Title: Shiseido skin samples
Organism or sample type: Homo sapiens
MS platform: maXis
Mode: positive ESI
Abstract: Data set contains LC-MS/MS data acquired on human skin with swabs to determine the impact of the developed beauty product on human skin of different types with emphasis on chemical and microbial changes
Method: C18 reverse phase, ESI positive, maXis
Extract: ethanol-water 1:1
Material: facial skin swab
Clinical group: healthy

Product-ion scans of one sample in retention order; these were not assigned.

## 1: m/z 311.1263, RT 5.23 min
BEGIN PEAKS
- 311.125/1000
- 142.940/95
- 123.075/41
- 273.188/41
- 179.151/38
- 309.154/30
- 308.900/29
- 253.080/28
- 309.203/24
- 160.946/23
- 181.069/20
- 145.154/7
END PEAKS

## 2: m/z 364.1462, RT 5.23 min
BEGIN PEAKS
- 359.140/1000
- 341.126/560
- 190.955/313
- 360.146/241
- 323.128/235
- 113.133/196
- 344.874/188
- 101.008/161
- 116.975/160
- 264.931/160
- 172.946/149
- 246.912/146
- 244.162/145
- 345.902/145
- 192.876/137
- 194.979/120
- 343.136/119
- 138.915/116
- 174.944/114
- 176.964/113
- 136.921/107
- 326.865/99
END PEAKS

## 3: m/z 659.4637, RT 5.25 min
BEGIN PEAKS
- 393.310/1000
- 394.311/218
- 268.264/168
- 335.302/83
- 290.246/83
- 371.332/54
- 269.269/43
- 117.089/21
END PEAKS

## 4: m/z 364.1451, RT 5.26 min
BEGIN PEAKS
- 190.956/1000
- 341.136/762
- 196.969/560
- 359.145/543
- 214.978/503
- 99.003/427
- 342.141/333
- 154.933/322
- 326.868/303
- 268.259/280
- 325.158/275
- 208.992/240
- 194.873/224
- 210.886/217
- 323.118/205
- 343.164/193
- 257.073/189
- 325.255/182
- 251.195/177
- 324.124/177
- 268.282/172
- 362.241/168
END PEAKS

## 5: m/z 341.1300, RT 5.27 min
BEGIN PEAKS
- 341.131/1000
- 190.955/477
- 172.944/297
- 323.122/190
- 136.921/178
- 154.927/88
- 208.962/80
- 289.146/78
- 192.966/70
- 261.176/45
- 174.969/44
- 191.946/44
- 307.107/43
- 313.319/42
- 147.117/38
- 243.913/38
- 215.146/37
- 192.878/35
- 240.231/35
- 227.183/28
- 204.146/22
- 224.949/17
END PEAKS

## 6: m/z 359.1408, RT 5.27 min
BEGIN PEAKS
- 359.142/1000
- 341.130/825
- 190.953/243
- 136.923/88
- 305.113/85
- 172.941/84
- 154.932/77
- 342.132/73
- 208.969/72
- 323.120/71
- 343.136/54
- 299.228/42
- 324.125/37
- 342.193/30
- 344.140/30
- 357.164/29
- 163.078/29
- 139.109/26
- 157.031/25
- 341.282/25
- 101.059/24
- 174.937/24
END PEAKS

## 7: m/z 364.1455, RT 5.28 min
BEGIN PEAKS
- 359.139/1000
- 341.132/818
- 99.118/213
- 190.960/159
- 345.117/112
- 208.965/104
- 342.145/95
- 305.109/92
- 210.889/91
- 246.914/89
- 301.198/88
- 99.004/84
- 177.150/84
- 323.127/83
- 364.148/79
- 172.944/78
- 274.879/75
- 184.068/69
- 362.149/69
- 356.942/66
- 360.420/64
- 178.960/60
END PEAKS

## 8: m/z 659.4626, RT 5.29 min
BEGIN PEAKS
- 393.306/1000
- 394.319/301
- 103.077/218
- 290.246/154
- 399.037/110
- 566.652/95
- 85.066/94
- 244.961/80
- 389.220/78
- 117.090/77
- 395.659/73
- 89.063/72
- 183.174/69
- 177.110/64
- 309.197/63
- 173.113/60
- 133.085/58
- 222.132/55
- 572.676/55
- 517.316/55
- 426.965/54
- 226.991/51
END PEAKS

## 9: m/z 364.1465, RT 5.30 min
BEGIN PEAKS
- 341.134/1000
- 359.139/802
- 172.946/466
- 190.950/388
- 344.880/349
- 228.897/298
- 347.328/235
- 264.923/194
- 192.877/190
- 362.213/181
- 360.148/177
- 136.922/165
- 345.137/165
- 174.936/159
- 302.223/157
- 225.155/153
- 312.172/153
- 196.973/150
- 210.840/142
- 194.970/133
- 308.873/129
- 178.961/126
END PEAKS

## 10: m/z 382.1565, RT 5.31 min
BEGIN PEAKS
- 359.140/1000
- 341.133/461
- 377.150/394
- 382.153/286
- 190.958/276
- 364.147/229
- 214.984/200
- 365.161/159
- 357.109/133
- 380.119/130
- 305.102/128
- 288.811/120
- 107.086/110
- 266.185/106
- 345.123/106
- 348.139/106
- 323.125/103
- 324.124/103
- 245.121/102
- 308.121/101
- 363.126/95
- 287.024/91
END PEAKS

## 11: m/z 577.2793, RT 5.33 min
BEGIN PEAKS
- 311.127/1000
- 142.937/118
- 312.128/115
- 329.138/78
- 335.224/43
- 231.140/43
- 101.061/42
- 313.120/42
- 191.127/40
- 179.099/36
- 117.089/34
- 423.834/34
- 210.187/32
- 259.187/32
- 489.951/32
- 236.161/31
- 87.082/31
- 205.139/30
- 178.117/30
- 193.126/29
- 380.756/29
- 285.171/29
END PEAKS

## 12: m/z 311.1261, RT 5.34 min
BEGIN PEAKS
- 311.128/1000
- 293.213/84
- 109.101/67
- 169.198/61
- 181.124/58
- 211.169/53
- 217.198/53
- 160.950/52
- 214.077/47
- 173.118/43
- 142.939/40
- 275.203/38
- 83.873/30
- 195.114/30
- 215.176/24
- 123.042/22
- 144.161/21
END PEAKS

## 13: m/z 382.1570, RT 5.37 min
BEGIN PEAKS
- 341.133/1000
- 190.951/824
- 364.145/755
- 377.150/661
- 359.145/638
- 382.152/572
- 343.128/482
- 208.960/360
- 344.115/334
- 377.115/329
- 211.936/273
- 210.892/263
- 174.947/254
- 345.123/238
- 359.266/216
- 365.854/214
- 113.964/195
- 349.844/195
- 378.175/186
- 265.135/183
- 136.920/169
- 349.284/167
END PEAKS

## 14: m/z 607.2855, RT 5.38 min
BEGIN PEAKS
- 359.143/1000
- 169.197/496
- 337.111/484
- 360.149/426
- 439.098/391
- 190.948/321
- 509.320/313
- 578.768/311
- 172.944/308
- 341.126/296
- 421.095/283
- 104.075/276
- 281.125/273
- 527.323/268
- 323.139/263
- 311.204/248
- 522.190/241
- 443.096/238
- 343.129/218
- 266.094/216
- 331.086/211
- 277.096/208
END PEAKS

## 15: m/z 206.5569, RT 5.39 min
BEGIN PEAKS
- 105.034/1000
- 195.048/242
- 179.005/233
- 197.010/230
- 160.994/213
- 196.043/64
- 186.049/59
- 106.039/51
- 180.006/41
- 197.062/41
- 205.032/39
- 198.012/34
- 168.991/30
- 197.099/28
- 182.983/28
- 202.018/25
END PEAKS

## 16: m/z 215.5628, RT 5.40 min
BEGIN PEAKS
- 105.033/1000
- 197.012/798
- 179.006/319
- 160.990/236
- 105.063/208
- 204.054/208
- 170.912/190
- 202.138/183
- 195.040/181
- 210.106/127
- 197.205/119
END PEAKS

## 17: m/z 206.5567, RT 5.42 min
BEGIN PEAKS
- 105.033/1000
- 197.013/237
- 179.003/160
- 160.993/141
- 106.038/119
- 195.046/81
- 202.010/47
- 186.046/34
- 197.183/33
- 186.939/33
- 199.057/31
- 190.156/31
- 177.054/28
- 182.983/26
- 198.016/24
- 184.173/23
- 188.967/21
END PEAKS

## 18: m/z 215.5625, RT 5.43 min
BEGIN PEAKS
- 179.000/1000
- 105.035/782
- 207.054/599
- 106.037/549
- 195.044/446
- 203.059/396
- 160.992/391
- 171.099/337
- 192.994/282
- 197.016/228
- 95.081/198
- 161.058/74
END PEAKS

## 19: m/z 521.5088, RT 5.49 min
BEGIN PEAKS
- 498.497/1000
- 507.495/631
- 207.007/330
- 519.289/314
- 311.195/258
- 462.369/254
- 91.079/244
- 518.999/231
- 508.008/227
- 464.008/208
- 519.316/206
- 433.509/205
- 511.020/193
- 206.052/191
- 356.805/191
- 508.482/189
- 338.103/184
- 373.188/182
- 429.071/180
- 433.206/178
- 516.517/178
- 321.711/176
END PEAKS

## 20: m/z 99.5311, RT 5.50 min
BEGIN PEAKS
- 88.021/1000
- 97.029/741
- 79.016/70
END PEAKS

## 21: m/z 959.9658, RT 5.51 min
BEGIN PEAKS
- 959.958/1000
- 359.226/173
- 744.850/119
- 804.718/118
- 925.181/118
- 191.053/117
- 845.818/114
- 849.856/114
- 206.092/108
- 366.969/106
- 302.196/101
- 581.305/101
- 706.332/99
- 227.137/97
- 432.906/92
- 312.380/88
- 831.679/88
- 534.090/83
- 868.923/83
- 246.134/82
- 767.293/82
- 426.240/77
END PEAKS

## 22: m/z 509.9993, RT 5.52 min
BEGIN PEAKS
- 507.493/1000
- 498.521/551
- 507.321/351
- 498.491/331
- 507.998/310
- 229.083/239
- 479.805/213
- 488.961/202
- 490.361/191
- 175.023/187
- 270.950/183
- 204.997/172
- 117.094/168
- 295.329/166
- 249.059/164
- 260.118/161
- 182.090/159
- 384.344/159
- 480.483/159
- 396.920/157
- 501.572/150
- 190.956/146
END PEAKS

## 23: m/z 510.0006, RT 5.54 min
BEGIN PEAKS
- 507.500/1000
- 321.926/573
- 133.087/523
- 508.002/444
- 368.863/361
- 254.917/322
- 440.801/314
- 426.325/306
- 300.002/303
- 498.997/303
- 369.073/300
- 498.668/287
- 421.325/281
- 498.490/281
- 285.099/275
- 377.749/270
- 506.990/270
- 404.986/253
- 411.984/242
- 353.224/240
- 463.073/240
- 479.387/234
END PEAKS

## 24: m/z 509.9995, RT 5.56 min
BEGIN PEAKS
- 507.501/1000
- 498.491/397
- 508.012/235
- 133.085/227
- 508.497/218
- 451.494/208
- 324.995/194
- 383.207/177
- 103.075/171
- 400.939/155
- 442.486/150
- 118.093/147
- 501.507/143
- 227.155/142
- 452.495/138
- 452.949/137
- 311.209/134
- 369.868/130
- 99.082/127
- 266.922/126
- 100.048/124
- 341.908/120
END PEAKS

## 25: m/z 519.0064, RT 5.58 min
BEGIN PEAKS
- 184.072/1000
- 507.499/395
- 498.499/235
- 89.061/164
- 361.198/134
- 517.320/130
- 516.511/126
- 516.356/123
- 95.011/119
- 133.085/115
- 155.025/114
- 454.933/110
- 101.058/109
- 103.076/106
- 277.199/106
- 451.495/101
- 231.097/99
- 391.723/98
- 429.743/94
- 433.240/94
- 251.180/91
- 338.271/90
END PEAKS

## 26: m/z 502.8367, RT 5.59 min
BEGIN PEAKS
- 117.094/1000
- 103.074/958
- 361.267/451
- 102.066/381
- 229.198/373
- 104.080/361
- 119.095/300
- 89.061/277
- 149.058/274
- 159.097/272
- 267.177/272
- 321.198/255
- 491.250/252
- 178.119/238
- 294.121/230
- 379.291/227
- 221.073/221
- 275.155/219
- 176.127/190
- 191.134/188
- 323.139/185
- 373.212/185
END PEAKS

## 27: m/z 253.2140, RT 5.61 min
BEGIN PEAKS
- 253.213/1000
- 183.131/105
- 93.072/92
- 217.219/82
- 127.137/81
- 233.923/78
- 125.135/77
- 137.098/74
- 217.194/67
- 151.110/60
END PEAKS

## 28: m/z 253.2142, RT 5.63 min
BEGIN PEAKS
- 253.214/1000
- 125.129/221
- 207.067/104
- 111.114/101
- 85.105/100
- 205.114/96
- 155.178/90
- 114.137/62
END PEAKS

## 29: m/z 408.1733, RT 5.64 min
BEGIN PEAKS
- 385.153/1000
- 367.145/549
- 303.160/331
- 386.163/184
- 305.200/124
- 322.173/119
- 349.130/110
- 287.184/106
- 288.190/103
- 368.148/95
- 223.137/91
- 369.138/84
- 241.155/81
- 387.151/81
- 367.205/75
- 403.157/66
- 302.175/64
- 344.186/63
- 381.301/59
- 397.080/56
- 261.164/51
- 225.154/50
END PEAKS

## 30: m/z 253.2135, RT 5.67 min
BEGIN PEAKS
- 253.214/1000
- 195.139/116
- 192.877/111
- 111.078/110
- 207.132/108
- 234.948/71
END PEAKS

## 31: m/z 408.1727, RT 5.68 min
BEGIN PEAKS
- 385.155/1000
- 367.150/646
- 305.199/573
- 287.189/276
- 369.156/177
- 261.176/174
- 303.160/158
- 386.168/140
- 368.150/125
- 269.184/110
- 349.136/103
- 387.171/101
- 241.143/88
- 406.234/79
- 243.185/75
- 227.157/71
- 287.236/69
- 165.129/68
- 388.165/67
- 283.130/67
- 286.175/67
- 223.136/65
END PEAKS

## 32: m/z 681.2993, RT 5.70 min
BEGIN PEAKS
- 681.296/1000
- 355.149/260
- 407.143/155
- 389.129/132
- 253.209/84
- 488.100/68
- 469.096/62
- 409.133/62
- 601.342/53
- 540.995/41
- 678.442/39
- 387.156/37
- 389.428/37
- 462.804/37
- 390.113/37
- 176.917/37
- 652.662/37
- 91.054/36
- 350.133/34
- 679.381/34
- 618.394/34
- 333.144/33
END PEAKS

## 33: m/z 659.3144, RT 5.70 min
BEGIN PEAKS
- 579.358/1000
- 367.146/560
- 385.160/480
- 349.137/247
- 287.186/197
- 580.363/183
- 581.353/153
- 269.176/149
- 243.161/124
- 386.161/68
- 368.151/64
- 225.149/54
- 199.095/53
- 403.166/52
- 579.529/49
- 597.371/48
- 214.967/42
- 305.191/41
- 369.143/40
- 261.175/37
- 227.125/37
- 198.960/36
END PEAKS

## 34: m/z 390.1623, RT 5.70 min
BEGIN PEAKS
- 287.192/1000
- 367.152/677
- 385.158/566
- 305.207/469
- 269.177/451
- 371.139/337
- 368.145/287
- 349.141/279
- 265.169/250
- 368.172/244
- 329.887/242
- 217.108/222
- 225.155/196
- 199.150/182
- 390.160/180
- 369.116/176
- 385.222/174
- 254.249/170
- 261.168/170
- 251.822/168
- 264.173/166
- 225.191/164
END PEAKS

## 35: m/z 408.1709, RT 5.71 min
BEGIN PEAKS
- 385.155/1000
- 367.146/998
- 303.161/566
- 368.153/468
- 287.193/341
- 241.147/242
- 269.182/230
- 385.117/227
- 243.159/208
- 386.162/172
- 358.133/137
- 344.193/134
- 223.133/115
- 302.141/112
- 404.173/107
- 262.176/105
- 124.080/103
- 301.155/100
- 345.184/100
- 385.014/96
- 135.041/95
- 271.209/95
END PEAKS

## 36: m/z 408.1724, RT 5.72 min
BEGIN PEAKS
- 385.154/1000
- 367.150/600
- 287.189/342
- 349.134/329
- 261.171/320
- 368.150/308
- 304.158/259
- 383.113/210
- 369.149/209
- 303.166/181
- 243.167/155
- 387.148/145
- 305.198/125
- 229.210/116
- 408.170/114
- 391.168/103
- 269.993/99
- 235.071/98
- 136.006/92
- 344.190/90
- 384.121/89
- 259.158/88
END PEAKS

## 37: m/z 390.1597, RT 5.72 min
BEGIN PEAKS
- 367.144/1000
- 385.155/831
- 287.193/509
- 243.158/309
- 261.178/234
- 367.231/217
- 368.143/201
- 380.147/199
- 85.118/198
- 246.918/196
- 269.174/194
- 369.150/194
- 371.167/187
- 366.731/178
- 370.178/178
- 386.157/178
- 376.661/173
- 349.145/163
- 113.127/150
- 237.162/140
- 263.166/140
- 367.117/140
END PEAKS

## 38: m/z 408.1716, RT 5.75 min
BEGIN PEAKS
- 385.158/1000
- 367.150/963
- 305.197/484
- 368.151/475
- 303.166/402
- 287.182/391
- 406.240/258
- 323.211/246
- 408.173/211
- 376.149/207
- 190.956/195
- 217.108/188
- 140.969/182
- 99.080/174
- 297.117/172
- 136.073/170
- 225.154/170
- 403.185/166
- 305.234/164
- 287.299/160
- 165.034/156
- 237.093/150
END PEAKS

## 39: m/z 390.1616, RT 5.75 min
BEGIN PEAKS
- 385.161/1000
- 287.186/851
- 367.146/509
- 247.156/424
- 241.144/421
- 371.144/399
- 306.205/254
- 380.160/254
- 309.199/242
- 368.155/219
- 374.179/219
- 245.136/202
- 246.216/197
- 305.190/194
- 261.171/192
- 323.224/190
- 210.883/187
- 342.043/185
- 386.163/182
- 269.244/177
- 291.189/175
- 373.170/172
END PEAKS

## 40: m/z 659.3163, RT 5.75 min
BEGIN PEAKS
- 579.358/1000
- 367.145/342
- 385.152/327
- 349.130/319
- 287.189/197
- 580.355/192
- 279.183/154
- 622.400/130
- 387.163/127
- 597.395/117
- 565.043/115
- 261.181/105
- 269.173/103
- 268.156/96
- 306.204/95
- 180.103/93
- 400.278/92
- 305.196/90
- 372.230/90
- 503.113/89
- 225.145/88
- 642.744/88
END PEAKS

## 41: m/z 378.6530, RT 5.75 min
BEGIN PEAKS
- 297.243/1000
- 367.650/450
- 298.239/275
- 297.292/255
- 376.171/189
- 329.880/177
- 332.890/167
- 333.297/167
- 367.289/159
- 377.092/159
- 368.153/145
- 354.786/132
- 277.177/122
- 250.120/110
- 334.853/110
- 237.078/79
- 260.157/77
- 302.019/75
- 300.951/73
- 252.903/71
- 196.880/63
- 261.174/63
END PEAKS

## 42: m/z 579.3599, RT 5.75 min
BEGIN PEAKS
- 579.369/1000
- 275.125/613
- 433.239/539
- 577.403/461
- 375.779/453
- 117.106/448
- 227.200/436
- 95.086/428
- 465.105/424
- 191.102/411
- 103.041/399
- 131.103/387
- 241.144/387
- 409.212/383
- 129.091/379
- 285.190/379
- 355.147/374
- 147.102/366
- 575.871/366
- 576.875/366
- 205.120/362
- 445.269/354
END PEAKS

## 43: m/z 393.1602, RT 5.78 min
BEGIN PEAKS
- 331.214/1000
- 297.239/823
- 393.165/594
- 287.187/421
- 377.195/335
- 243.161/294
- 298.240/254
- 259.158/217
- 313.212/217
- 241.150/189
- 305.201/182
- 323.206/175
- 329.204/165
- 349.222/126
- 125.020/118
- 334.247/117
- 161.026/116
- 378.209/116
- 332.223/115
- 261.167/108
- 391.251/107
- 313.330/96
END PEAKS

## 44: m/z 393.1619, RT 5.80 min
BEGIN PEAKS
- 297.240/1000
- 377.197/368
- 349.224/366
- 287.184/356
- 331.213/348
- 261.171/327
- 243.162/253
- 298.243/242
- 305.207/234
- 393.160/225
- 279.180/219
- 313.212/180
- 333.243/154
- 332.222/136
- 288.193/109
- 355.148/106
- 323.212/101
- 227.162/91
- 225.152/86
- 149.021/81
- 253.222/80
- 327.212/80
END PEAKS

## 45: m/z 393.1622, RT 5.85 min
BEGIN PEAKS
- 297.242/1000
- 331.213/455
- 243.160/421
- 261.177/404
- 241.150/302
- 298.241/237
- 287.188/218
- 279.155/191
- 377.207/178
- 277.171/156
- 313.213/155
- 333.244/145
- 349.243/130
- 329.211/129
- 227.126/126
- 391.237/122
- 229.110/120
- 305.199/117
- 239.124/113
- 262.166/109
- 322.708/102
- 349.137/101
END PEAKS

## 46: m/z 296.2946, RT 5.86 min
BEGIN PEAKS
- 296.296/1000
- 220.104/33
- 181.038/27
- 280.237/16
- 276.154/15
- 293.948/9
END PEAKS

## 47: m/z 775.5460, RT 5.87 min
BEGIN PEAKS
- 399.178/1000
- 296.297/921
- 421.341/864
- 399.361/500
- 421.228/286
- 400.361/159
- 318.277/157
- 342.271/124
- 771.352/108
- 400.181/103
- 297.297/100
- 341.267/100
- 772.366/93
- 249.103/90
- 773.357/86
- 422.353/85
- 695.401/82
- 389.216/81
- 401.167/79
- 364.335/76
- 411.172/73
- 585.388/66
END PEAKS

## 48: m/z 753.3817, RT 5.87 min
BEGIN PEAKS
- 399.179/1000
- 400.181/175
- 673.434/109
- 401.173/88
- 297.248/64
- 669.403/60
- 393.168/50
- 298.240/48
- 381.167/38
- 402.181/37
- 271.309/36
- 433.145/34
- 207.057/33
- 335.207/33
- 399.242/33
- 332.219/32
- 599.235/31
- 751.447/31
- 411.186/31
- 418.171/31
- 528.118/30
- 661.190/29
END PEAKS

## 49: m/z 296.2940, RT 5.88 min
BEGIN PEAKS
- 296.296/1000
- 279.235/197
- 177.128/111
- 183.171/106
- 121.097/94
- 275.159/89
- 235.168/68
- 261.217/68
END PEAKS

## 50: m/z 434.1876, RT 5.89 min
BEGIN PEAKS
- 411.170/1000
- 331.217/848
- 243.165/760
- 261.174/553
- 375.243/520
- 349.231/513
- 259.162/435
- 393.167/351
- 287.185/301
- 313.203/266
- 412.170/231
- 429.175/218
- 305.203/213
- 269.174/188
- 241.150/177
- 262.178/174
- 394.158/171
- 267.196/159
- 430.190/146
- 429.386/143
- 270.203/141
- 357.264/134
END PEAKS

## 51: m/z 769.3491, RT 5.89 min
BEGIN PEAKS
- 443.207/1000
- 769.358/783
- 399.177/381
- 444.224/256
- 433.146/229
- 565.450/212
- 412.174/211
- 689.400/192
- 767.413/164
- 411.172/162
- 377.205/160
- 336.314/150
- 393.151/147
- 673.466/146
- 341.267/142
- 349.240/142
- 621.056/137
- 400.170/131
- 501.221/122
- 766.834/122
- 767.515/122
- 645.373/121
END PEAKS

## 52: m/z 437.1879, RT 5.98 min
BEGIN PEAKS
- 437.189/1000
- 375.241/376
- 341.266/256
- 357.235/197
- 331.218/172
- 243.163/149
- 421.222/123
- 332.219/109
- 241.146/99
- 287.187/92
- 349.224/78
- 305.204/59
- 259.161/56
- 313.203/51
- 261.174/49
- 279.184/47
- 225.156/43
- 269.179/36
- 376.249/32
- 419.199/32
- 207.161/32
- 277.169/31
END PEAKS

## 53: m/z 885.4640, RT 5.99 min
BEGIN PEAKS
- 487.233/1000
- 385.292/620
- 805.512/201
- 386.295/186
- 488.235/185
- 806.511/104
- 489.224/98
- 466.247/84
- 341.270/80
- 465.248/51
- 342.274/44
- 387.303/39
- 481.216/34
- 322.321/25
- 885.471/21
- 353.213/21
- 471.094/21
- 445.193/20
END PEAKS

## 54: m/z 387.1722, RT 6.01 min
BEGIN PEAKS
- 387.172/1000
- 369.160/873
- 351.147/202
- 208.962/173
- 190.953/101
- 370.168/87
- 385.286/85
- 154.929/84
- 333.137/63
- 210.972/55
- 371.192/53
- 136.975/50
- 289.202/46
- 182.096/44
- 172.936/40
- 369.371/39
- 367.906/38
- 351.210/35
- 385.337/33
- 256.895/33
- 241.079/32
- 370.294/32
END PEAKS

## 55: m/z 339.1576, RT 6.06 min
BEGIN PEAKS
- 339.156/1000
- 142.940/156
- 329.183/73
- 296.297/52
- 95.086/51
- 337.099/42
- 293.207/41
- 313.068/27
- 313.665/19
END PEAKS

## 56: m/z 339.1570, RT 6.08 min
BEGIN PEAKS
- 339.159/1000
- 163.080/120
- 142.932/101
- 129.091/82
- 105.034/73
- 296.294/70
- 281.114/59
- 305.257/58
- 245.106/57
- 215.020/55
- 337.125/55
- 245.188/53
- 178.999/48
- 337.090/47
- 292.909/47
- 337.202/44
- 161.136/43
- 310.918/40
- 137.133/38
- 299.178/36
- 337.231/28
- 318.224/27
END PEAKS

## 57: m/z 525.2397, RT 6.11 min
BEGIN PEAKS
- 525.240/1000
- 445.281/215
- 375.240/77
- 243.161/67
- 233.068/64
- 419.274/61
- 401.258/48
- 287.187/45
- 313.205/43
- 446.290/43
- 251.080/38
- 279.183/29
- 357.232/29
- 331.208/29
- 261.175/27
- 223.140/25
- 244.160/20
- 305.191/18
- 241.154/18
- 349.241/17
- 420.266/16
- 225.144/16
END PEAKS

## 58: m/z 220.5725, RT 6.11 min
BEGIN PEAKS
- 105.033/1000
- 215.021/882
- 209.058/308
- 212.204/305
- 178.999/292
- 163.071/278
- 106.038/258
- 197.019/190
- 160.990/170
- 189.040/157
- 216.010/150
- 163.099/145
- 203.105/115
END PEAKS

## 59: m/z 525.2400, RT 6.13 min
BEGIN PEAKS
- 525.240/1000
- 445.281/228
- 375.242/88
- 446.288/65
- 287.189/58
- 419.266/54
- 331.215/49
- 401.255/48
- 233.074/47
- 243.164/41
- 261.171/37
- 189.043/32
- 305.203/32
- 207.054/32
- 251.078/26
- 357.227/24
- 269.178/22
- 225.150/21
- 349.226/19
- 259.156/18
- 358.236/16
- 447.285/16
END PEAKS

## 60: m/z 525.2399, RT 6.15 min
BEGIN PEAKS
- 525.241/1000
- 445.282/201
- 331.215/75
- 375.241/56
- 446.285/53
- 287.191/53
- 261.173/49
- 419.264/49
- 401.257/45
- 243.165/41
- 251.080/40
- 233.072/36
- 189.041/33
- 225.151/32
- 305.203/27
- 269.179/19
- 402.260/19
- 313.202/18
- 357.229/18
- 288.191/17
- 244.170/17
- 207.052/16
END PEAKS

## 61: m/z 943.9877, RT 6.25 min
BEGIN PEAKS
- 943.995/1000
- 575.279/616
- 576.291/303
- 481.213/215
- 570.268/177
- 941.188/153
- 471.352/151
- 492.327/151
- 474.346/148
- 395.486/146
- 577.150/140
- 269.174/136
- 181.098/130
- 487.298/126
- 569.260/125
- 638.265/123
- 573.264/118
- 368.274/116
- 531.257/111
- 941.619/111
- 489.310/108
- 621.351/106
END PEAKS

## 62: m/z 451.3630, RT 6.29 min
BEGIN PEAKS
- 451.363/1000
- 265.161/542
- 177.109/473
- 133.104/316
- 278.004/282
- 147.106/269
- 417.312/253
- 283.177/234
- 133.087/231
- 308.792/231
- 199.096/213
- 239.154/207
- 437.343/199
- 269.141/197
- 301.273/186
- 205.121/178
- 397.842/178
- 257.249/176
- 422.206/170
- 184.070/165
- 89.062/162
- 445.294/157
END PEAKS

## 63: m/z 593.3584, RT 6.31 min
BEGIN PEAKS
- 517.370/1000
- 495.388/981
- 512.415/286
- 496.393/236
- 513.416/120
- 133.086/103
- 177.114/68
- 327.200/61
- 497.387/60
- 213.222/45
- 311.201/41
- 257.250/37
- 283.165/33
- 301.269/32
- 89.060/30
- 514.426/30
- 496.320/25
- 257.071/23
- 498.397/20
END PEAKS
